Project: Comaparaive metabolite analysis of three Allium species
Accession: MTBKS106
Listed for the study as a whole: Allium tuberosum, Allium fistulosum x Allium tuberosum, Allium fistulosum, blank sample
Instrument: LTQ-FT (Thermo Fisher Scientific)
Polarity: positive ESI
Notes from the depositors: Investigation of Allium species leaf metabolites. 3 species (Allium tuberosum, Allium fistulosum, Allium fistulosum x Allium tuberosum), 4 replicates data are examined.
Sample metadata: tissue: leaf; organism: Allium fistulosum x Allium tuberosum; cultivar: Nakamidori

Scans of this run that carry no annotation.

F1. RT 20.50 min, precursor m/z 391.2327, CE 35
- 50-100%: 229.1532
- 10-50%: 149.1456
- 0-10%: 211.2167

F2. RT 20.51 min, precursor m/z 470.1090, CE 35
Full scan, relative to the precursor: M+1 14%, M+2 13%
- 50-100%: 348.1053
- 10-50%: 380.0637
- 0-10%: 219.1400

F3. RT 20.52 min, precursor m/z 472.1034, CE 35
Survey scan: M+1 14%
- 50-100%: 348.1472; 350.1190
- 10-50%: 219.1035; 342.8790; 349.2189; 380.0866; 382.0593
- 0-10%: 221.1476; 381.0733

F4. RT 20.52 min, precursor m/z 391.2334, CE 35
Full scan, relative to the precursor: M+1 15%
- 50-100%: 229.1601
- 10-50%: 149.1465
- 0-10%: 211.1655; 279.0542

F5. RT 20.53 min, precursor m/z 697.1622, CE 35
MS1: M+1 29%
- 50-100%: 287.0652
- 10-50%: 449.0829; 535.0242

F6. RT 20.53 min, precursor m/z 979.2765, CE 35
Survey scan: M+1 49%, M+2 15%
- 50-100%: 591.4275; 853.0058; 853.9227; 908.5729; 910.3575; 929.8781; 951.5957; 960.8913; 963.0100
- 10-50%: 329.0622; 355.1974; 611.1553; 635.2601; 724.3223; 734.2847; 743.0546; 811.8706; 816.5911; 817.2887; 863.4377; 883.0054; 897.8170; 900.1696; 936.6810; 940.7427; 946.4788; 950.1570; 959.6525

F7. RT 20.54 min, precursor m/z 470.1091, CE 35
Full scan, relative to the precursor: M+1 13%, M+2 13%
- 50-100%: 348.1151
- 10-50%: 380.1671
- 0-10%: 219.1401

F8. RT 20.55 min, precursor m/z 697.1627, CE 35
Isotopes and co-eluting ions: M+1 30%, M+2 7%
- 50-100%: 287.1041
- 10-50%: 449.0590; 534.9564

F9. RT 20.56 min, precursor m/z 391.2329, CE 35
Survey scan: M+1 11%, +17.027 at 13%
- 50-100%: 229.0859
- 10-50%: 149.0269
- 0-10%: 167.0152; 211.1995; 278.9756; 373.1792

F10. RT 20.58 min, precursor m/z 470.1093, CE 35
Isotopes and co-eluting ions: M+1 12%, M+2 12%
- 50-100%: 348.0615
- 10-50%: 380.0187
- 0-10%: 219.0610; 251.0190; 341.0784

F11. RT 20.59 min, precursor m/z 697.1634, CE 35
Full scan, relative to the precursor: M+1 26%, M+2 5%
- 50-100%: 287.0847
- 10-50%: 449.0700; 534.9947

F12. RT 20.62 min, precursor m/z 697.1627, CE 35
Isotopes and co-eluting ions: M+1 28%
- 50-100%: 287.0750
- 10-50%: 449.0742; 534.9218

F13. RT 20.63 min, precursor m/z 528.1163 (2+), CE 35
- 50-100%: 348.1408; 380.0219
- 10-50%: 251.0464; 564.3354
- 0-10%: 422.5814; 446.8102; 466.0447; 482.6779; 484.1940; 509.1185; 510.2026; 519.0002

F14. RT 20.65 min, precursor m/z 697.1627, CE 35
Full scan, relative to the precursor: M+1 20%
- 50-100%: 287.1075
- 10-50%: 449.1229; 534.9716

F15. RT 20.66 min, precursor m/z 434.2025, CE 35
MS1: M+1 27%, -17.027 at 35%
- 50-100%: 254.7756; 258.7771; 284.8840; 294.9016
- 10-50%: 133.0267; 163.0005; 189.1320; 201.0698; 219.1331; 241.0507
- 0-10%: 127.1578; 145.0884; 147.1045; 150.0699; 171.1010; 207.1611; 231.0301; 236.8325; 249.1446; 257.8508; 276.9801; 302.2209

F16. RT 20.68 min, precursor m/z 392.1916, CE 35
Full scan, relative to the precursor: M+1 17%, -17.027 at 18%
- 50-100%: 213.0933
- 10-50%: 195.1415

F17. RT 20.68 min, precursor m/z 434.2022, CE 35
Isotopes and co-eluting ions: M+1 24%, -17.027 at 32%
- 50-100%: 255.0077; 285.0448; 294.9337
- 10-50%: 133.0491; 189.0626; 201.1656; 207.0043; 219.0154; 240.9847; 258.2932; 258.9698; 302.0352
- 0-10%: 145.0957; 147.1406; 150.0559; 163.0274; 171.1783; 213.1516; 231.1967; 236.8956; 277.0938

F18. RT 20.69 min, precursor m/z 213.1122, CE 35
- 50-100%: 195.1229

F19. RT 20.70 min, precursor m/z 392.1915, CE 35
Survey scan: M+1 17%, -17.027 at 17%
- 50-100%: 213.1051
- 10-50%: 195.1005

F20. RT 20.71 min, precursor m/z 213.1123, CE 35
- 50-100%: 195.1066

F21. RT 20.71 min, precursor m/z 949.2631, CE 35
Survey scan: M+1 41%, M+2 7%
- 50-100%: 286.9328; 449.0305; 611.0727; 786.9697
- 10-50%: 321.1081; 339.0611; 352.8905; 431.3929; 488.4464; 531.0831; 532.0773; 612.8276; 624.8802; 767.4250; 768.3320; 769.0363; 787.5806; 816.8535; 859.1886; 882.9424; 903.6904; 916.5178; 918.9191; 930.6872
- 0-10%: 486.7762; 603.5900; 757.0535; 827.2902

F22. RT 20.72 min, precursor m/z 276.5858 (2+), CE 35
- 50-100%: 216.9441
- 10-50%: 207.0371; 210.9744; 235.0029; 248.1076; 249.1922; 258.2035; 261.2137
- 0-10%: 137.9702; 174.9721; 176.1989; 186.3261; 202.0461; 204.0136; 210.0634; 212.1119; 217.7161; 220.2200; 222.2168; 230.2896; 231.1512; 232.1802; 245.0132; 247.3854; 255.9840; 259.0739; 260.1702; 262.2619

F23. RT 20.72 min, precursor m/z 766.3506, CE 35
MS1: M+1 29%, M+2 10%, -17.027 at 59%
- 50-100%: 371.1418; 568.1871; 603.4498; 698.9963; 708.3908
- 10-50%: 284.7246; 285.3423; 338.0883; 351.9531; 417.2361; 449.3771; 459.1881; 504.0375; 514.4273; 522.2988; 539.2240; 554.0676; 585.8159; 599.5590; 621.9583; 654.5234; 670.9785; 700.9464; 729.8489; 733.9531; 747.1667; 748.4216; 749.2840

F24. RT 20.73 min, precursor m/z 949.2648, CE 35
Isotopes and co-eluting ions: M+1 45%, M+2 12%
- 50-100%: 287.1595; 339.1335; 449.0548; 611.1387; 786.9600
- 10-50%: 329.1463; 340.0598; 437.2900; 488.3216; 491.0965; 581.3290; 607.1119; 623.3211; 625.3278; 719.9341; 769.1571; 802.3580; 811.1111; 827.3267; 885.3467; 904.5966; 908.3900
- 0-10%: 326.0281; 394.7952; 485.1378; 665.2449; 666.9428; 931.3547

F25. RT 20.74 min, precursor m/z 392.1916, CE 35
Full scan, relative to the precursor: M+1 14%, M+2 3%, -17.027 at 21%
- 50-100%: 213.0907
- 10-50%: 195.1816

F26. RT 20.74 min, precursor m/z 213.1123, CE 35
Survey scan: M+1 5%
- 50-100%: 195.1357

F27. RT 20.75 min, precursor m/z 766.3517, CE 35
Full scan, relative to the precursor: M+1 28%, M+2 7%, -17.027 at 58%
- 50-100%: 450.3744; 520.1259; 579.3316; 588.0818; 604.4656; 637.3988; 645.2194; 651.1626; 682.2984; 728.1568; 747.8168; 751.5148
- 10-50%: 246.1138; 329.3965; 483.4187; 528.0189; 529.4735; 560.9836; 580.3975; 586.1218; 633.2261; 652.8160; 685.4982; 721.9725; 730.4185; 734.2200; 735.2162; 736.6382

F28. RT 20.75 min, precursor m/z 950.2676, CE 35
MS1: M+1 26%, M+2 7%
- 50-100%: 788.0895
- 10-50%: 338.2198; 351.9552; 431.1418; 552.0087; 608.1068; 681.5886; 785.4572; 789.1782; 914.8118; 932.1890
- 0-10%: 340.1515; 384.1775; 449.0267; 497.2952; 502.9288; 539.1974; 547.9681; 550.7531; 576.2863; 594.3998; 654.0639; 668.3009; 751.8588; 830.2957; 874.4653; 903.5041; 907.4258

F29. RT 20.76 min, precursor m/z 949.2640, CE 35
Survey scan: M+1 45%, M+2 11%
- 50-100%: 449.1473; 611.1480; 787.0946
- 10-50%: 287.1373; 320.9006; 338.6960; 438.3011; 491.3104; 539.0113; 600.1135; 625.2687; 738.4194; 768.8611; 786.4764; 793.1544; 826.3074; 851.2636; 867.4759; 876.2112; 931.7532; 933.2761
- 0-10%: 328.8344; 353.3032; 414.2283; 418.5158; 744.5552; 840.1549; 931.1168

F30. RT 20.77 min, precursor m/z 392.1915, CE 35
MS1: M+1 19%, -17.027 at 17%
- 50-100%: 213.0954
- 10-50%: 195.0852

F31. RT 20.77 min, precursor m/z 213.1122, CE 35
- 50-100%: 195.1196

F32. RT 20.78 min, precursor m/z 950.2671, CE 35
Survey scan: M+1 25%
- 50-100%: 787.0322; 787.8931; 849.7637; 885.6164; 899.1664; 907.2396; 933.6696
- 10-50%: 288.0581; 295.1247; 441.0860; 450.0856; 458.0910; 576.1094; 599.2504; 610.9182; 612.2587; 625.5698; 626.3010; 648.3732; 659.4661; 700.8561; 725.1756; 770.1508; 812.0182; 877.4088; 888.1418; 931.4077; 942.8262

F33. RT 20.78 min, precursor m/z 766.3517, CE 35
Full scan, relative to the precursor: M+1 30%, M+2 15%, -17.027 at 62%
- 50-100%: 748.1761
- 10-50%: 248.2010; 312.1641; 344.0656; 360.0965; 400.1739; 468.1622; 472.7720; 505.5941; 518.4194; 541.0991; 568.2955; 575.9096; 593.2607; 599.4891; 604.3805; 619.1563; 634.0745; 666.0477; 708.0125; 709.9775; 722.4490; 745.8921; 748.9034; 751.5811; 752.6244
- 0-10%: 658.4781; 718.8105

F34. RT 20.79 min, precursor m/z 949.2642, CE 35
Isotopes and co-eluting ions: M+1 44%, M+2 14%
- 50-100%: 449.1525; 611.0137; 786.9219
- 10-50%: 299.1603; 315.8463; 329.1820; 338.9615; 413.1950; 491.5312; 537.6010; 593.1118; 624.5299; 649.1777; 666.3879; 669.6806; 717.4350; 718.4343; 746.6520; 852.0473; 853.4116; 883.8567; 901.1610; 913.3464; 921.4218; 931.2539
- 0-10%: 526.3599; 544.6664; 710.3667

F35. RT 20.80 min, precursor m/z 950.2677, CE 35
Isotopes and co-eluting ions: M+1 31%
- 50-100%: 395.3928; 610.7960; 748.9753; 788.0516; 809.1922; 845.8148; 869.4372; 888.3896; 898.5406
- 10-50%: 287.2192; 288.0845; 321.3124; 329.1327; 433.2488; 449.3630; 492.2167; 594.5843; 616.4150; 625.3849; 676.4046; 730.4592; 734.9653; 751.6339; 769.9446; 786.7881; 819.4351; 859.3802; 895.3404

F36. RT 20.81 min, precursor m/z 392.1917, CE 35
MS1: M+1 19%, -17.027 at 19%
- 50-100%: 213.0608
- 10-50%: 195.1057

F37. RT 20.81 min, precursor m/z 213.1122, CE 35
- 50-100%: 195.0840

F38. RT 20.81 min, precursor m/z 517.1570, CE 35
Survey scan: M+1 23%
- 50-100%: 471.0020; 501.9769
- 10-50%: 207.2321; 306.1783; 308.2184; 353.0731; 355.1865; 370.6794; 427.0264; 429.4584; 452.9398; 482.9780; 498.0534; 498.9389; 501.0520
- 0-10%: 279.0718; 295.0147; 309.0792; 322.9373; 342.1295; 359.0917; 386.9158; 409.0403; 431.2556; 442.2469; 472.5458; 475.0630; 499.9810

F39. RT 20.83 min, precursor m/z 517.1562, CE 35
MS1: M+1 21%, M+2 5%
- 50-100%: 471.0662; 499.1924; 502.0784
- 10-50%: 221.0087; 278.7363; 295.0785; 306.2665; 307.3158; 308.2509; 323.1447; 353.1234; 355.1060; 375.0881; 376.9856; 386.9231; 401.4940; 427.1065; 429.1277; 432.8627; 445.0779; 453.0612; 473.0507; 476.1895; 480.9360; 485.1518; 498.2955; 500.0497; 501.2053

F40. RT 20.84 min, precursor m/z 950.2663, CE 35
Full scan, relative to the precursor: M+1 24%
- 50-100%: 748.9644; 787.6546; 927.4077; 931.8064
- 10-50%: 287.3157; 329.0047; 339.2686; 341.2961; 448.2985; 449.0637; 449.9462; 489.1515; 492.1891; 540.0756; 590.4877; 591.9656; 611.9415; 629.2227; 765.0694; 773.0675; 779.9399; 807.5557; 813.7219; 829.1993; 866.1888; 871.0999; 885.6674; 932.5405

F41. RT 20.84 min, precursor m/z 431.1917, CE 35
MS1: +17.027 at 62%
- 50-100%: 341.0079; 343.2773; 416.3586
- 10-50%: 251.2140; 267.0516; 270.1020; 271.1991; 297.1626; 309.0162; 339.1836; 345.1407; 355.1573; 369.1766; 371.0254; 384.0917; 385.3548; 387.2358; 399.0749; 401.0382; 403.0013; 404.2058; 406.8873; 410.1033; 412.7755; 414.2765; 415.0769; 417.1120; 422.7007

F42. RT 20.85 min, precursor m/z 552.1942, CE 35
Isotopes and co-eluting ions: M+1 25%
- 50-100%: 269.0281
- 10-50%: 480.8847; 516.7261
- 0-10%: 181.1846; 209.1302; 221.1341; 237.1526; 281.0786; 292.9603; 305.1783; 352.9576; 359.1099; 376.9868; 463.0465; 499.1838

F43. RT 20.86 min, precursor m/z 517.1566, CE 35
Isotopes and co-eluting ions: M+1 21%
- 50-100%: 419.6889; 452.7629; 470.8879; 498.8707
- 10-50%: 217.2256; 269.0916; 279.1509; 287.8111; 295.0038; 305.2360; 308.3643; 353.1987; 355.1891; 358.9224; 377.0983; 390.8680; 417.3245; 423.1393; 424.7722; 435.2538; 472.5795; 480.6598; 481.3265; 497.5837; 498.2468; 501.0731; 502.0282; 507.2607

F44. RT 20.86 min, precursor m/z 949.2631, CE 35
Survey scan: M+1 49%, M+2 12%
- 50-100%: 449.1844; 786.6911; 882.5242; 930.4473; 933.4382
- 10-50%: 321.2452; 338.8836; 343.2234; 367.8981; 420.4808; 428.9269; 550.2889; 568.2026; 580.1324; 607.2020; 611.3022; 633.1834; 653.2183; 662.8677; 673.2017; 785.4298; 843.7864; 885.5615; 905.5544; 912.7715
- 0-10%: 470.2261; 624.4184; 801.7450

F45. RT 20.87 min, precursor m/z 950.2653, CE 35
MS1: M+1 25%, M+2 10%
- 50-100%: 830.5295; 920.3973; 931.8876
- 10-50%: 329.1643; 444.9167; 462.3783; 477.0093; 544.3826; 581.1530; 594.1254; 612.4771; 625.6414; 656.6862; 680.2814; 746.1964; 769.5435; 770.3542; 773.6595; 887.5574; 891.0539; 892.2162; 940.6946
- 0-10%: 563.4812; 648.7424; 651.2433; 722.3500; 914.1495; 933.2023

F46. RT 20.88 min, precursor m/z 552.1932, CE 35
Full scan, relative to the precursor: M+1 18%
- 50-100%: 269.1030
- 10-50%: 516.7490
- 0-10%: 181.1803; 209.0683; 221.0321; 237.0827; 305.0759; 353.0979; 359.1730; 377.0278; 463.1279; 480.9237; 499.0283; 515.8755

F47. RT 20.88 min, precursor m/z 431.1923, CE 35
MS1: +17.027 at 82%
- 50-100%: 412.9101
- 10-50%: 207.0277; 213.1953; 249.0734; 269.1266; 294.2735; 341.1252; 342.1011; 343.0094; 357.1210; 358.7805; 384.7217; 385.3669; 387.3929; 400.1630; 403.3158; 413.8436; 414.8295; 416.1234
- 0-10%: 236.1557; 237.2231; 325.1602; 340.1217; 345.3203; 354.0871; 368.0753; 371.0849; 390.1612

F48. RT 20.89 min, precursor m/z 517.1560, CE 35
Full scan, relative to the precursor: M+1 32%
- 50-100%: 470.9992; 499.0834
- 10-50%: 208.9500; 252.2905; 263.1538; 295.0664; 308.0812; 317.0899; 353.0169; 369.0262; 381.3608; 387.9224; 420.7393; 424.9929; 444.8968; 450.1230; 452.3973; 453.0451; 455.2943; 463.1407; 472.8913; 481.1238; 485.4201; 498.4172; 500.0342; 500.9836; 502.0184; 507.7186

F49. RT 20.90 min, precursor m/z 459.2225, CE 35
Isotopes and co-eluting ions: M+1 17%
- 50-100%: 193.1980; 211.2004
- 10-50%: 231.0483
- 0-10%: 213.0877; 423.1185; 441.1984

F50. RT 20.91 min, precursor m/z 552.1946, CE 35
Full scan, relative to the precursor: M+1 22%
- 50-100%: 269.0644
- 10-50%: 480.9659; 516.6631
- 0-10%: 181.1687; 209.1405; 221.1464; 237.1553; 305.0840; 353.0267; 359.0914; 377.1335; 463.0184; 499.1178

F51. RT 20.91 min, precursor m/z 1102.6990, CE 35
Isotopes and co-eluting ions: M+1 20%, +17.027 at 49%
- 50-100%: 665.2731; 666.3897
- 10-50%: 485.3382; 486.3558; 607.3202; 647.3022; 648.3898; 892.4004; 1044.5681; 1083.6886; 1084.6846
- 0-10%: 339.2133; 487.2568; 504.2331; 598.4299; 608.3480; 620.2457; 632.3053; 633.2629; 860.4939; 893.2906; 971.5447; 989.5497; 1042.9619; 1043.7500; 1074.3242
